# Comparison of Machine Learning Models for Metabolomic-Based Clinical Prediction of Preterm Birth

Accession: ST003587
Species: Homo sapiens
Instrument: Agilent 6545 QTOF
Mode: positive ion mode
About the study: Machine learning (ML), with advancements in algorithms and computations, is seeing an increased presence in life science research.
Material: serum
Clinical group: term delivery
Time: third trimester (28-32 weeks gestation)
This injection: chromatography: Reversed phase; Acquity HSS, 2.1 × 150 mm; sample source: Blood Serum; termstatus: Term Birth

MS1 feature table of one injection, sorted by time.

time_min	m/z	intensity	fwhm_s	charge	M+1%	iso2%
10.12	298.144	7.4e2	6	-	-	-
10.12	524.299	5.8e2	6	2	75	-
10.12	765.986	5.5e2	3	2	86	-
10.12	313.670	5.3e2	4	-	-	-
10.12	515.312	2.6e3	4	2	57	-
10.12	586.308	1.9e3	4	1	24	-
10.12	603.298	1.3e3	4	1	25	-
10.12	580.291	1.1e3	6	1	29	-
10.12	991.669	8.1e2	3	1	54	-
10.12	618.246	5.4e2	5	-	-	-
10.13	295.643	7.6e2	6	-	-	-
10.13	576.279	5.8e2	5	-	-	-
10.13	534.293	5.8e2	4	-	-	-
10.13	296.146	5.4e2	5	-	-	-
10.14	445.312	6.3e2	7	-	-	-
10.14	276.633	5.8e2	5	-	-	-
10.15	267.172	3.4e3	4	1	14	-
10.15	292.654	9.6e2	6	-	-	-
10.15	140.068	1.9e3	7	-	-	-
10.15	98.984	1.6e3	3	-	-	-
10.16	312.229	1.1e3	3	-	-	-
10.16	869.578	6.9e2	11	-	-	-
10.17	585.370	1.6e3	14	2	58	-
10.17	583.394	5.5e2	15	-	-	-
10.19	663.427	7.8e2	9	-	-	-
10.19	630.477	7.5e2	10	-	-	-
10.20	635.433	3.2e3	10	1	30	-
10.20	582.892	8.7e2	11	-	-	-
10.21	446.285	3.7e3	12	2	47	-
10.21	369.099	9.8e2	3	-	-	-
10.21	371.096	7.2e2	3	-	-	-
10.21	392.175	5.8e2	4	-	-	-
10.22	443.807	1.7e3	12	2	45	-
10.22	366.299	6.0e2	4	-	-	-
10.23	560.880	1.1e3	13	2	52	-
10.24	522.354	2.1e3	5	-	-	-
10.24	319.224	2.0e3	6	1	19	-
10.25	544.336	8.1e2	5	-	-	-
10.26	280.654	5.9e2	5	-	-	-
10.26	523.358	5.4e2	5	-	-	-
10.26	563.357	2.1e3	13	2	60	-
10.28	287.197	6.6e2	5	-	-	-
10.29	204.139	1.4e3	4	-	-	-
10.29	293.208	5.4e2	13	-	-	-
10.30	424.271	3.1e3	13	1	15	-
10.30	422.295	6.1e2	11	-	-	-
10.31	538.867	1.4e3	13	1	25	-
10.31	274.273	5.2e2	20	-	-	-
10.31	825.552	1.2e3	11	-	-	-
10.32	541.345	2.6e3	14	1	19	-
10.33	424.773	1.5e3	12	-	-	-
10.33	421.794	1.2e3	13	-	-	-
10.34	480.307	1.8e3	4	1	27	-
10.34	541.846	1.6e3	13	-	-	-
10.34	157.575	8.7e2	4	-	-	-
10.34	539.368	8.2e2	12	-	-	-
10.35	178.089	3.6e3	4	2	24	-
10.35	658.417	6.6e2	14	-	-	-
10.35	502.289	6.5e2	4	-	-	-
10.36	409.265	1.3e3	8	-	-	-
10.36	198.601	1.1e3	4	-	-	-
10.37	591.406	2.7e3	8	1	32	-
10.37	795.542	1.5e3	9	1	39	-
10.37	399.174	9.9e2	3	-	-	-
10.37	438.297	9.6e2	4	-	-	-
10.37	194.593	2.8e3	4	2	23	-
10.37	347.182	1.1e3	3	-	-	-
10.38	333.145	1.4e3	4	-	-	-
10.38	586.451	5.5e2	10	-	-	-
10.39	249.184	1.6e3	4	-	-	-
10.40	548.378	2.1e3	3	1	26	-
10.40	513.341	8.6e2	3	1	32	-
10.40	520.335	6.4e2	14	-	-	-
10.41	531.351	2.5e3	3	1	26	-
10.41	516.854	1.6e3	10	-	-	-
10.41	285.153	1.4e3	4	2	33	-
10.41	402.759	8.8e2	11	2	39	-
10.41	569.299	6.2e2	3	-	-	-
10.41	519.331	2.9e3	13	2	52	-
10.41	365.135	7.7e2	4	-	-	-
10.42	263.198	3.4e3	5	1	14	-
10.42	781.526	1.7e3	10	1	39	-
10.42	341.207	9.3e2	8	-	-	-
10.42	636.404	8.9e2	13	-	-	-
10.42	489.338	6.7e2	4	-	-	-
10.43	445.312	1.4e3	4	1	28	-
10.43	312.361	5.4e2	21	-	-	-
10.44	402.258	2.3e3	11	-	-	-
10.44	401.286	3.3e3	3	1	20	-
10.44	636.906	5.6e2	14	-	-	-
10.44	308.279	5.1e2	4	-	-	-
10.46	517.355	8.9e2	12	-	-	-
10.46	104.107	6.1e2	7	-	-	-
10.46	633.926	5.6e2	13	-	-	-
10.47	280.654	3.5e3	6	2	34	-
10.48	476.320	1.5e3	3	1	31	-
10.48	289.641	8.3e2	7	-	-	-
10.49	249.125	8.4e2	4	-	-	-
10.49	294.206	5.4e2	4	-	-	-
10.49	299.161	2.5e3	4	1	17	-
10.49	459.294	1.2e3	4	1	31	-
10.49	504.350	1.1e3	4	1	24	-
10.50	322.237	1.4e3	4	1	21	-
10.50	482.359	5.3e2	7	-	-	-
10.52	495.342	9.0e2	13	-	-	-
10.53	497.318	3.0e3	12	1	21	-
10.54	494.841	1.6e3	12	1	19	-
10.54	547.380	1.4e3	9	-	-	-
10.54	614.893	8.0e2	11	-	-	-
10.55	497.820	1.5e3	11	2	41	-
10.55	614.391	1.2e3	12	-	-	-
10.56	737.501	2.3e3	11	-	-	-
10.56	321.239	8.0e2	8	-	-	-
10.58	611.913	6.2e2	14	-	-	-
10.59	738.503	7.2e2	11	-	-	-
10.59	289.214	5.4e2	13	-	-	-
10.60	459.789	5.2e2	7	-	-	-
10.62	475.305	3.1e3	12	-	-	-
10.62	592.378	1.3e3	14	1	36	-
10.62	473.329	8.4e2	11	-	-	-
10.62	590.402	6.3e2	12	-	-	-
10.62	380.245	5.5e2	9	-	-	-
10.62	317.208	7.2e2	7	-	-	-
10.63	361.234	5.2e2	5	-	-	-
10.63	475.807	1.4e3	12	-	-	-
10.64	472.827	1.4e3	13	-	-	-
10.64	236.164	1.6e3	3	-	-	-
10.64	300.090	7.5e2	4	-	-	-
10.65	421.232	2.8e3	3	1	20	-
10.65	399.199	1.7e3	4	1	26	-
10.65	316.666	1.3e3	3	-	-	-
10.65	399.249	8.6e2	4	-	-	-
10.65	589.901	8.0e2	12	-	-	-
10.65	199.094	3.2e3	4	2	27	-
10.65	296.153	2.2e3	3	2	37	-
10.65	161.096	1.7e3	4	-	-	-
10.65	592.880	9.2e2	12	-	-	-
10.65	318.207	5.5e2	4	-	-	-
10.65	57.069	5.3e2	4	-	-	-
10.66	299.161	1.1e3	4	-	-	-
10.66	259.064	7.8e2	4	-	-	-
10.66	464.313	7.8e2	6	-	-	-
10.67	317.168	5.2e2	3	-	-	-
10.68	366.138	1.1e3	8	-	-	-
10.70	567.887	9.6e2	13	-	-	-
10.70	694.478	6.4e2	9	-	-	-
10.71	283.224	8.4e2	5	-	-	-
10.71	327.250	6.5e2	10	-	-	-
10.72	693.474	1.8e3	10	-	-	-
10.72	570.365	1.8e3	13	1	25	-
10.73	371.276	7.7e2	10	-	-	-
10.73	503.354	5.6e2	6	-	-	-
10.74	568.389	5.6e2	13	-	-	-
10.75	311.198	5.2e2	14	-	-	-
10.75	453.292	2.5e3	12	2	50	-
10.75	570.867	1.1e3	13	-	-	-
10.76	450.814	1.1e3	12	2	53	-
10.76	91.504	2.4e3	137	-	-	-
10.78	421.254	5.1e2	3	-	-	-
10.80	335.124	1.2e3	3	-	-	-
10.81	367.187	1.0e3	6	-	-	-
10.81	567.349	6.7e2	5	-	-	-
10.81	546.376	7.2e2	12	-	-	-
10.84	545.875	9.8e2	13	-	-	-
10.85	409.198	3.0e3	4	1	26	-
10.86	438.287	1.5e3	9	-	-	-
10.86	548.352	1.8e3	12	2	63	-
10.87	438.789	7.2e2	9	-	-	-
10.88	292.232	2.5e3	4	-	-	-
10.88	431.279	1.7e3	13	2	46	-
10.89	314.305	1.7e3	3	1	18	-
10.89	428.801	7.1e2	13	-	-	-
10.89	402.263	6.6e2	3	-	-	-
10.90	140.068	6.2e2	4	-	-	-
10.90	649.448	1.1e3	9	-	-	-
10.90	839.568	6.8e2	9	-	-	-
10.90	341.153	6.2e2	4	-	-	-
10.90	643.412	5.8e2	14	2	77	-
10.90	853.583	5.4e2	9	-	-	-
10.91	339.157	1.3e3	4	-	-	-
10.91	269.247	1.2e3	4	-	-	-
10.91	695.395	8.7e2	2	-	-	-
10.91	495.292	2.3e3	2	1	23	-
10.93	523.861	1.1e3	11	1	24	-
10.94	279.159	3.0e3	4	1	27	-
10.94	579.292	1.7e3	3	1	30	-
10.95	149.024	3.5e3	4	1	11	-
10.95	324.216	2.6e3	4	1	18	-
10.95	526.840	1.1e3	13	-	-	-
10.95	524.363	6.8e2	9	-	-	-
10.95	409.198	2.7e3	5	-	-	-
10.96	411.092	6.7e2	3	-	-	-
10.97	445.294	7.4e2	4	-	-	-
10.97	526.339	1.9e3	13	-	-	-
10.99	621.399	7.4e2	12	-	-	-
11.01	354.263	5.1e2	3	-	-	-
11.04	355.244	6.6e2	4	-	-	-
11.04	501.848	9.2e2	12	-	-	-
11.06	409.767	5.2e2	14	-	-	-
11.06	504.828	1.0e3	13	-	-	-
11.07	795.542	7.4e2	11	-	-	-
11.07	409.266	1.1e3	12	-	-	-
11.08	327.229	3.8e3	4	1	16	-
11.08	504.326	1.8e3	12	-	-	-
11.08	599.386	8.3e2	13	-	-	-
11.09	340.393	5.2e2	23	-	-	-
11.10	502.350	5.2e2	13	-	-	-
11.11	283.224	2.5e3	5	1	16	-
11.11	599.888	6.1e2	11	-	-	-
11.18	479.835	8.6e2	12	-	-	-
11.20	482.815	8.4e2	11	2	33	-
11.20	751.516	6.7e2	11	-	-	-
11.21	361.177	2.1e3	6	1	24	-
11.22	577.373	8.5e2	15	2	65	-
11.22	482.313	1.7e3	11	-	-	-
11.23	366.206	6.8e2	3	-	-	-
11.26	349.177	1.4e3	3	-	-	-
11.28	391.187	1.1e3	10	-	-	-
11.29	581.364	6.8e2	2	-	-	-
11.29	190.599	6.5e2	4	-	-	-
11.29	574.895	5.5e2	15	-	-	-
11.30	211.112	1.2e3	5	2	29	-
11.30	173.132	5.7e2	4	-	-	-
11.31	385.168	1.2e3	4	-	-	-
11.31	439.188	2.2e3	4	1	25	40
11.31	509.307	1.4e3	4	1	27	-
11.32	409.256	5.8e2	3	-	-	-
11.33	532.383	5.8e2	3	-	-	-
11.33	460.300	1.1e3	11	-	-	-
11.34	375.249	6.3e2	5	-	-	-
11.34	463.302	5.1e2	7	-	-	-
11.34	361.177	1.6e3	8	1	21	-
11.34	552.882	5.5e2	11	-	-	-
11.37	457.822	6.1e2	11	2	47	-
11.37	460.802	5.2e2	11	-	-	-
11.38	467.307	1.3e3	8	2	49	-
11.38	555.360	8.1e2	12	2	68	-
11.44	350.304	9.1e2	3	-	-	-
11.45	305.246	8.3e2	4	-	-	-
11.45	313.214	8.2e2	6	-	-	-
11.47	321.239	1.4e3	3	1	26	-
11.47	99.969	5.2e2	22	-	-	-
11.50	325.213	1.2e3	5	1	22	-
11.50	303.231	8.6e2	5	-	-	-
11.53	233.190	8.3e2	3	-	-	-
11.55	533.347	7.0e2	14	-	-	-
11.56	438.287	6.0e2	10	-	-	-
11.60	512.503	1.8e3	6	1	34	-
11.61	511.334	6.5e2	14	-	-	-
11.75	297.240	2.6e3	4	1	17	-
11.76	341.265	9.4e2	4	-	-	-
11.77	332.279	8.1e2	4	-	-	-
11.78	111.117	7.7e2	3	-	-	-
11.78	199.169	8.7e2	4	-	-	-
11.79	489.321	5.4e2	12	-	-	-
11.85	493.851	5.6e2	9	-	-	-
11.86	496.329	9.8e2	10	-	-	-
11.90	566.621	5.4e2	12	-	-	-
11.91	105.953	7.2e2	32	-	-	-
11.91	335.150	8.2e2	4	-	-	-
11.92	473.287	7.6e2	4	-	-	-
11.92	496.361	5.1e2	2	-	-	-
11.96	466.533	1.1e3	7	-	-	-
11.97	311.255	1.6e3	10	-	-	-
11.97	355.281	9.9e2	8	-	-	-
11.98	146.980	2.9e3	59	-	-	-
11.98	564.606	9.1e2	22	-	-	-
12.00	350.304	9.1e2	5	-	-	-
12.01	305.246	8.6e2	5	-	-	-
12.01	327.228	2.5e3	4	1	18	-
12.02	489.354	1.5e3	3	1	29	-
12.02	509.380	1.0e3	3	1	25	-
12.02	347.195	5.6e2	3	-	-	-
12.02	540.534	2.6e3	6	1	32	-
12.02	460.362	1.8e3	4	1	26	-
12.02	531.365	5.6e2	5	-	-	-
12.02	511.335	5.1e2	3	-	-	-
12.03	226.952	1.9e3	3	-	-	-
12.03	90.976	1.0e3	4	-	-	-
12.03	140.068	7.3e2	6	-	-	-
12.03	487.338	6.4e2	4	-	-	-
12.03	421.110	5.4e2	3	-	-	-
12.03	527.256	5.3e2	2	-	-	-
12.03	459.269	3.6e3	3	1	26	-
12.03	326.162	6.4e2	4	-	-	-
12.03	533.380	6.0e2	4	-	-	-
12.03	432.331	5.8e2	3	-	-	-
12.05	313.213	5.3e2	4	-	-	-
12.06	485.111	7.0e2	3	1	42	-
12.11	224.164	6.3e2	187	-	-	-
12.13	443.333	5.6e2	6	-	-	-
12.15	118.123	3.9e3	55	-	-	-
12.19	103.955	1.8e3	59	-	-	-
12.19	385.166	1.7e3	3	1	29	37
12.19	441.203	1.1e3	5	-	-	-
12.20	329.246	8.1e2	4	-	-	-
12.21	373.211	6.3e2	4	-	-	-
12.22	333.276	6.4e2	4	-	-	-
12.23	314.268	2.7e3	3	1	15	-
12.24	352.177	1.6e3	5	1	18	-
12.24	311.150	7.9e2	5	-	-	-
12.25	134.118	1.1e3	71	-	-	-
12.25	111.020	5.9e2	152	-	-	-
12.26	354.173	5.5e2	4	-	-	-
12.26	100.112	1.1e3	136	-	-	-
12.28	124.087	1.1e3	27	-	-	-
12.28	525.349	7.0e2	9	-	-	-
12.29	520.580	6.3e2	10	-	-	-
12.30	243.884	6.1e2	7	-	-	-
12.32	126.967	6.6e2	16	-	-	-
12.35	365.159	5.6e2	4	-	-	-
12.35	305.247	1.5e3	3	-	-	-
12.36	429.153	7.0e2	4	-	-	-
12.37	349.210	7.6e2	4	-	-	-
12.37	162.905	7.5e2	56	-	-	-
12.38	508.580	6.3e2	8	-	-	-
12.40	381.203	9.9e2	5	-	-	-
12.42	100.956	1.0e3	14	-	-	-
12.42	145.955	1.0e3	13	-	-	-
12.42	85.941	6.0e2	13	-	-	-
12.42	98.962	2.7e3	15	-	-	-
12.42	99.969	1.4e3	14	-	-	-
12.43	140.995	1.0e3	13	-	-	-
12.43	139.987	9.8e2	13	-	-	-
12.43	115.964	7.4e2	16	-	-	-
12.44	143.959	2.7e3	14	-	-	-
12.46	659.286	3.2e3	3	1	32	-
12.46	568.565	6.8e2	9	1	49	-
12.47	405.154	1.0e3	6	-	-	-
12.47	341.159	6.7e2	7	-	-	-
12.48	140.068	1.2e3	4	-	-	-
12.48	463.338	1.2e3	6	1	29	-
12.48	513.354	8.3e2	3	-	-	-
12.48	727.273	8.1e2	3	-	-	-
12.48	559.396	6.9e2	4	-	-	-
12.48	303.154	6.4e2	5	-	-	-
12.48	535.396	3.3e3	2	1	28	-
12.48	557.378	1.2e3	3	1	29	-
12.48	489.354	9.7e2	5	1	32	-
12.48	437.192	7.8e2	6	-	-	-
12.48	485.320	5.4e2	3	-	-	-
12.48	393.198	5.2e2	3	-	-	-
12.49	90.976	9.1e2	4	-	-	-
12.49	281.247	5.5e2	4	-	-	-
12.49	274.273	6.4e2	45	-	-	-
12.49	561.410	5.7e2	6	-	-	-
12.50	509.380	2.3e3	3	1	24	-
12.50	487.338	8.3e2	6	-	-	-
12.50	531.363	7.7e2	3	-	-	-
12.53	381.203	8.2e2	4	-	-	-
12.54	453.347	7.0e2	3	-	-	-
12.56	145.955	8.9e2	19	-	-	-
12.57	99.969	1.2e3	25	-	-	-
12.59	140.995	8.6e2	18	-	-	-
12.60	98.962	2.3e3	19	-	-	-
12.60	143.959	2.4e3	21	-	-	-
12.60	284.910	5.6e2	27	-	-	-
12.60	114.956	5.4e2	23	-	-	-
12.63	139.987	9.1e2	18	-	-	-
12.63	243.884	7.4e2	17	-	-	-
12.64	350.212	1.2e3	4	1	25	-
12.68	536.612	6.2e2	10	1	43	-
12.73	363.182	1.3e3	3	1	21	48
12.87	552.634	8.3e2	12	-	-	-
12.88	491.369	3.0e3	3	-	-	-
12.88	469.388	1.3e3	3	1	35	-
12.88	514.445	8.4e2	4	1	32	-
12.89	521.418	5.4e2	7	-	-	-
12.92	431.383	1.1e3	3	1	27	-
12.93	584.486	7.1e2	2	-	-	-
12.95	430.913	5.2e2	117	-	-	-
12.96	408.307	3.0e3	5	1	18	-
12.96	491.369	2.8e3	3	1	30	-
12.96	583.393	1.9e3	3	1	28	-
12.96	513.352	1.3e3	3	1	28	-
12.96	537.411	9.5e2	3	-	-	-
12.96	437.192	7.0e2	5	-	-	-
12.96	250.177	6.4e2	6	-	-	-
12.96	605.375	5.6e2	3	-	-	-
12.96	90.976	1.5e3	3	-	-	-
12.96	515.369	1.0e3	4	1	35	-
12.96	489.353	8.6e2	4	1	29	-
12.96	266.173	7.1e2	5	-	-	-
12.96	559.394	6.8e2	3	-	-	-
12.96	294.938	5.7e2	27	-	-	-
12.97	226.951	3.3e3	5	-	-	-
12.97	607.391	2.8e3	2	1	31	-
12.97	158.964	1.8e3	7	-	-	-
12.97	586.503	1.3e3	5	1	38	-
12.97	140.068	8.5e2	5	-	-	-
12.97	243.941	7.9e2	35	-	-	-
12.97	493.325	5.9e2	3	-	-	-
12.97	675.377	5.5e2	3	-	-	-
13.01	395.219	2.4e3	7	1	25	41
13.05	139.987	5.1e2	5	-	-	-
13.06	186.981	1.2e3	4	-	-	-
13.06	98.961	1.1e3	5	-	-	-
13.06	90.507	5.6e2	5	-	-	-
13.06	100.956	5.6e2	4	-	-	-
13.07	184.986	2.8e3	4	-	-	-
